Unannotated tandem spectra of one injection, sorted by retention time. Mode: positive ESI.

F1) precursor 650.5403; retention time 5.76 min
67.0532(27); 81.0685(79); 105.0679(41); 107.0828(46); 109.1000(29);
119.0821(89); 121.0994(26); 159.1120(48); 181.1011(87); 185.1288(32);
213.0523(45); 255.1704(52); 261.2227(23); 334.1825(28); 337.2715(69);
338.2710(56); 339.3231(38); 341.3014(24); 615.4954(100)

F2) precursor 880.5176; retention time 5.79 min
86.0971(34); 184.0735(100); 185.0776(27); 186.0803(7); 319.2231(11);
563.3524(36); 617.4202(6); 656.4376(6); 680.3503(8); 737.4917(8);
805.5411(14)

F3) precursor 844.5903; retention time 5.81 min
86.0951(36); 184.0712(100); 184.1047(3); 185.0764(21); 199.0930(15);
661.4760(5); 785.4374(62); 786.4409(12); 844.5787(69)

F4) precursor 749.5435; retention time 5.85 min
86.0949(15); 177.1147(5); 184.0740(100); 290.2469(3); 575.4832(16);
577.5210(28)

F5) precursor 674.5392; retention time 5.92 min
159.0848(9); 171.1157(7); 182.1059(16); 184.0739(100); 283.0493(6);
332.1992(10); 339.2907(30); 657.5270(5)

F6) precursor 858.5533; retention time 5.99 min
184.0713(36); 186.0758(30); 207.9955(72); 657.4110(7); 675.4708(6);
717.4811(15); 799.4691(100); 800.4679(11); 815.4610(5); 840.6611(19)

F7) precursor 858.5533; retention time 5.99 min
184.0713(100); 207.9963(98); 310.3195(66); 663.4485(47); 771.4878(54);
797.5693(17); 799.4865(57); 800.4741(60)

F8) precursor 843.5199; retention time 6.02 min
657.5751(40); 660.4964(13); 784.4995(10); 843.5143(100)

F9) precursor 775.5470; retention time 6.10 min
93.0679(38); 184.0752(100); 337.2741(99); 527.4118(19)

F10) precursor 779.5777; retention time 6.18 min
60.0808(32); 184.0750(100); 779.5767(25)

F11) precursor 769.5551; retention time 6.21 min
184.0708(100); 582.3578(29)

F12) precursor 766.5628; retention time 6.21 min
71.0492(13); 96.0886(7); 98.1047(12); 117.0700(6); 184.0719(100);
339.2878(5); 623.5011(9); 624.5007(14); 625.5106(69); 626.5176(7)

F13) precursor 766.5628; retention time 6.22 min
67.0522(7); 95.0864(8); 184.0717(36); 210.1370(6); 625.5089(100);
626.5067(2); 766.5641(87)

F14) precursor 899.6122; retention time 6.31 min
782.5803(100)

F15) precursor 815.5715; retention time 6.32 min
109.1024(10); 121.0464(12); 146.9832(33); 184.0706(100); 291.2682(12);
633.4863(11); 675.5327(87); 758.5742(7)

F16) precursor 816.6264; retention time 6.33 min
86.0973(16); 86.1072(4); 117.0679(8); 123.1135(11); 184.0729(76);
347.2548(24); 551.3280(3); 671.5026(4); 673.5225(4); 675.5359(100);
675.6422(4); 676.5317(29); 756.5128(1); 757.4973(3); 758.3351(4);
758.5693(40); 759.5767(8); 760.0544(2)

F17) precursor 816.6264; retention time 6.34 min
77.0384(17); 184.0724(34); 354.2824(5); 385.2799(4); 470.3056(3);
675.3204(3); 675.5356(100); 675.9474(9); 676.5377(4); 758.5632(21);
759.5702(4)

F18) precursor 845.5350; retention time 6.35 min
86.0947(10); 184.0720(100); 663.4575(8); 786.4567(9); 786.4976(3);
787.4653(28)

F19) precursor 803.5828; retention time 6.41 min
79.0547(43); 129.0661(27); 147.9836(34); 164.0087(24); 179.9803(21);
184.0717(42); 477.2327(33); 620.4830(9); 647.4818(14); 663.5333(100);
761.4507(58); 761.5098(23)

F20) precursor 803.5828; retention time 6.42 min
157.0977(50); 297.0798(39); 353.2988(68); 663.5344(100); 760.4514(22);
786.5933(25)

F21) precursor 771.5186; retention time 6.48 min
98.9844(7); 146.9821(12); 184.0734(100); 196.0681(4); 488.2187(4);
504.3435(11); 517.4373(4); 578.5136(3); 599.4984(14); 630.5414(4);
713.4562(7); 723.4939(4); 728.4749(9); 729.4557(8); 760.5925(12);
761.5773(11)

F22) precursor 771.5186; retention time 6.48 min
184.0730(100); 508.3445(6); 510.3593(11); 630.4888(28); 723.5024(17);
760.5825(88); 761.5874(48)

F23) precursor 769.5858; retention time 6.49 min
85.1010(14); 184.0730(100); 202.1272(17); 343.3139(5); 626.5178(14);
628.5341(40); 723.4980(18); 756.5658(10)

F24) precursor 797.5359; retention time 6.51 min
86.0970(16); 162.9533(16); 184.0726(46); 577.5203(7); 653.5374(4);
739.4660(100)

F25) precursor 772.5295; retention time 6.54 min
86.0941(6); 184.0743(100); 185.0735(6); 267.2547(9); 283.1695(19);
313.2724(7); 631.5358(6); 760.5778(4); 761.5839(5); 772.5219(11)

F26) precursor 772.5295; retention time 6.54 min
184.0723(100); 724.4827(11); 760.5850(26); 761.5818(24); 762.5914(5);
763.5948(4)

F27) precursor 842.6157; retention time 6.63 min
81.0713(42); 86.0971(91); 166.0644(18); 184.0716(78); 313.2000(42);
397.1047(15); 659.5486(10); 680.6064(31); 783.5259(100); 799.8970(24)

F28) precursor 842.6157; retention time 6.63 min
783.5281(14); 784.5192(3); 842.6040(100)

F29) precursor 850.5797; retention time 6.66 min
86.0974(2); 184.0724(41); 184.1080(5); 185.0767(10); 186.0797(3);
268.9977(2); 295.1007(8); 373.0969(2); 791.5003(4); 792.5035(2);
830.5588(2); 842.5402(2); 850.5717(100)

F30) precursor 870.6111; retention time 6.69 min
71.0836(8); 146.9844(22); 184.0701(21); 266.9984(8); 543.4456(6);
617.3116(8); 687.5685(9); 688.5443(8); 811.5396(17); 812.5130(18);
870.6025(100)

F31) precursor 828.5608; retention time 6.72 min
86.0943(3); 163.9580(5); 645.4862(2); 652.5425(2); 769.4930(19);
828.5698(100)

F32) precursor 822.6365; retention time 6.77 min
60.0811(21); 184.0738(100); 383.3130(3); 639.5286(7); 680.5944(8);
681.5774(27); 763.5221(10); 764.0510(6); 764.4709(3); 764.5496(7)

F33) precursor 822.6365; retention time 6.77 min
184.0726(63); 639.5275(7); 642.5660(6); 660.5848(4); 680.5676(3);
681.5691(18); 810.5903(7); 822.6248(100)

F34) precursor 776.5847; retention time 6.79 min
184.0724(100); 185.0739(15); 385.2749(54); 392.2912(9); 580.5298(10);
605.5553(7); 717.4907(9)

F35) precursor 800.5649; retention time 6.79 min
86.0966(4); 162.9547(3); 184.0725(100); 185.0735(1); 196.0739(3);
554.0111(1); 590.5660(3); 621.5430(2); 741.4783(12); 742.4815(7);
789.6275(2); 800.5563(20)

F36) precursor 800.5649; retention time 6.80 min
124.9986(26); 162.9542(28); 184.0729(100); 196.0712(22); 342.2406(7);
478.3226(11); 606.5522(5); 741.4785(13); 742.4807(6); 788.6127(30);
789.6185(13)

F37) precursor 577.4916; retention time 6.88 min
205.1937(100); 250.2468(56); 337.2737(76)

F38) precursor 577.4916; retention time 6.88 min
107.0835(48); 321.3176(40); 325.2727(80); 498.3992(59); 509.4669(100)

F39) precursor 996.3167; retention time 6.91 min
73.0461(9); 221.0881(8); 223.0647(8); 281.0489(21); 282.0514(4);
286.3111(5); 297.0800(6); 341.0197(10); 355.0707(80); 356.0735(10);
358.1696(3); 371.1008(100); 372.0991(19); 429.0868(36); 430.0943(11);
445.1216(27); 460.9448(7); 503.1062(14); 599.5062(20); 663.4927(9);
773.5058(3); 996.3094(6)

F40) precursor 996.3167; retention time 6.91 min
266.9919(6); 281.0538(13); 355.0699(25); 356.0676(10); 371.1008(100);
372.1028(24); 372.8080(7); 401.1951(6); 429.0857(48); 429.9390(6);
445.1188(54); 446.1115(9); 503.1052(4); 504.1137(8); 519.1385(30);
627.0519(3); 641.0679(3); 691.4712(3); 789.0958(6); 996.3066(71)

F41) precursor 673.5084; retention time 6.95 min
104.9929(15); 106.0494(9); 117.0506(26); 133.0832(13); 203.1809(25);
228.9875(9); 454.3955(7); 591.4948(100); 592.4987(20); 639.5295(12)

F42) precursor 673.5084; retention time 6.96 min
89.0607(14); 104.9914(9); 189.1273(10); 591.4932(100); 591.6848(6);
613.4663(6)

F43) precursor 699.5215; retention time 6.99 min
93.0698(15); 105.0023(12); 144.0698(9); 221.0830(9); 281.0439(4);
282.0438(10); 296.1042(8); 309.2274(3); 335.2519(16); 342.2895(5);
400.3893(4); 551.5024(9); 567.5143(9); 617.5103(100); 618.5123(10);
620.5088(4)

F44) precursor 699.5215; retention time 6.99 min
295.0961(8); 355.3217(3); 375.2482(2); 390.3098(5); 426.3263(6);
444.1357(3); 617.5122(100); 618.1040(2); 618.2263(3); 618.3892(2);
618.5067(11); 618.8301(2); 640.5040(2); 699.5207(3)

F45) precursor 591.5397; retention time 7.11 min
387.3596(4); 574.5554(10); 591.5343(100)

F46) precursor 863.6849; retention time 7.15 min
69.0701(7); 97.0639(14); 121.0666(10); 229.1953(5); 243.2101(9);
264.2069(6); 285.2405(7); 338.2705(3); 535.4764(3); 583.4254(8);
680.5651(18); 700.6730(3); 701.6762(4); 804.6230(27); 863.6769(100)

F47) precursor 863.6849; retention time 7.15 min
548.4799(6); 563.0768(4); 565.4803(2); 635.4588(12); 701.6755(7);
788.6022(2); 804.6041(7); 863.6808(100)

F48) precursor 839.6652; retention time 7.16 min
100.0764(19); 162.9555(100); 184.0701(38); 264.2701(72); 425.3102(46);
509.4414(27); 698.6158(41); 780.5471(10); 780.6078(27)

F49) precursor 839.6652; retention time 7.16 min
540.4230(24); 549.4915(63); 596.5166(70); 659.6487(100); 805.6386(66)

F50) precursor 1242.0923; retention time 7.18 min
298.3492(13); 619.5258(60); 644.5955(5); 645.3973(9); 645.5448(100);
646.5372(3)

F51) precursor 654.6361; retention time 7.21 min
71.0842(54); 327.2883(100); 339.2900(6); 355.0681(24); 355.3199(11);
367.3260(14); 396.3502(21); 619.5682(41); 620.5699(11); 654.6321(40)

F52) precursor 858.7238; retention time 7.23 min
129.0663(15); 149.0962(25); 151.1501(11); 184.0720(100); 285.2427(20);
391.3355(16); 545.4543(31); 559.4392(14); 560.4314(24); 575.5032(17);
577.5131(39); 585.4562(66); 587.4603(32); 589.4846(71); 605.5329(14);
614.4739(24); 678.7920(16); 683.0036(23); 696.6843(16); 704.3672(24);
823.6760(13); 858.7347(23)

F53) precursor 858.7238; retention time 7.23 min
121.0974(10); 314.2834(8); 371.3334(11); 523.4660(18); 541.4290(4);
561.4511(18); 563.4718(10); 575.5012(23); 576.5063(27); 577.5193(17);
585.4439(25); 624.5067(6); 696.6951(5); 697.0585(9); 806.6816(11);
823.6851(12); 841.6835(21); 858.7126(100)

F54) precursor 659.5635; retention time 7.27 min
117.0909(5); 257.2238(23); 269.2229(20); 313.1944(30); 390.3254(9);
417.3310(29); 642.4431(4); 642.4799(24); 659.5568(100)

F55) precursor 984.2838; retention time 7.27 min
81.0709(30); 107.0845(32); 221.0832(51); 222.0822(43); 281.0502(80);
282.0488(36); 283.0512(46); 296.0993(32); 341.0208(31); 355.0695(57);
356.0658(40); 357.0688(64); 358.0641(27); 430.0862(48); 431.0854(100);
432.0928(22); 503.1055(25); 505.1065(22); 621.4880(23); 623.5049(50);
687.4952(26); 984.2702(47)

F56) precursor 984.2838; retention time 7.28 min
73.0478(4); 121.0971(8); 227.1450(6); 267.0145(5); 283.0503(9);
284.0499(6); 341.0173(4); 355.0764(3); 357.0688(6); 358.0616(10);
371.1234(5); 430.0880(5); 431.0855(4); 504.1071(10); 505.0965(11);
623.5020(5); 711.5006(6); 729.1573(5); 949.7164(6); 967.2425(6);
967.7397(9); 984.2754(100)

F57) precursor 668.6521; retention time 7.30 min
60.0455(5); 71.0837(8); 87.0440(5); 149.1283(5); 270.2794(3);
297.0801(4); 313.2731(56); 314.2773(6); 341.3033(14); 342.3094(4);
367.3225(10); 368.3236(4); 369.3336(6); 371.0982(5); 395.3527(42);
396.3505(9); 429.0913(7); 430.0913(3); 633.5827(100); 634.5854(18);
650.6432(17); 668.6576(11)

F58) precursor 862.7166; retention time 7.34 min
184.0701(29); 187.1438(40); 203.1445(22); 235.0921(19); 244.2147(40);
261.2208(33); 279.2326(30); 280.2652(32); 547.4643(34); 549.4832(73);
550.5051(29); 567.4381(49); 569.4575(100); 589.5044(38); 591.4966(80);
597.4898(45); 600.5204(23); 617.5157(57); 622.4976(22); 827.7162(19);
845.6613(33); 845.7175(71)

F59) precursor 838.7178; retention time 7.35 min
278.2814(21); 313.2691(22); 475.4205(6); 505.3647(14); 538.4600(12);
547.4658(17); 658.6526(29); 676.6542(23); 779.6032(6); 821.6305(15);
838.7072(100)

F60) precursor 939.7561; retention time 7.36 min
97.1006(34); 275.1764(42); 310.2545(20); 336.2653(85); 337.2729(39);
339.2858(98); 566.8843(25); 575.4998(92); 576.5003(44); 577.5107(67);
592.5008(27); 593.4731(20); 594.5161(50); 603.5255(41); 613.4807(45);
619.4702(67); 640.4896(29); 648.4995(64); 666.5162(100); 879.7076(55);
905.7730(36); 922.7530(70)

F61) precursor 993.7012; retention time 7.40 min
85.1010(13); 121.0485(6); 461.9575(8); 721.5748(5); 724.4257(3);
935.7632(13); 993.6915(100)

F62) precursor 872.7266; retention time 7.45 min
60.0439(51); 86.0941(7); 184.0717(100); 223.0783(7); 385.3390(14);
578.5248(19); 674.5161(3); 758.6387(7); 872.7269(6)

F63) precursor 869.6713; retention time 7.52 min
121.0480(34); 184.0719(21); 547.4665(36); 852.6988(37); 869.6624(100)

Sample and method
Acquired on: 6560 Q-TOF LC/MS
Preparation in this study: Lipid extraction of zebrafish liver; LC-MS/MS on an Agilent 6560 ion mobility Q-TOF, MS2 acquisition of pooled QC samples.
Study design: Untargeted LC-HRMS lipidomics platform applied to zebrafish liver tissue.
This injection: run type: pooled QC
Data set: Lipidomics of zebrafish liver tissues
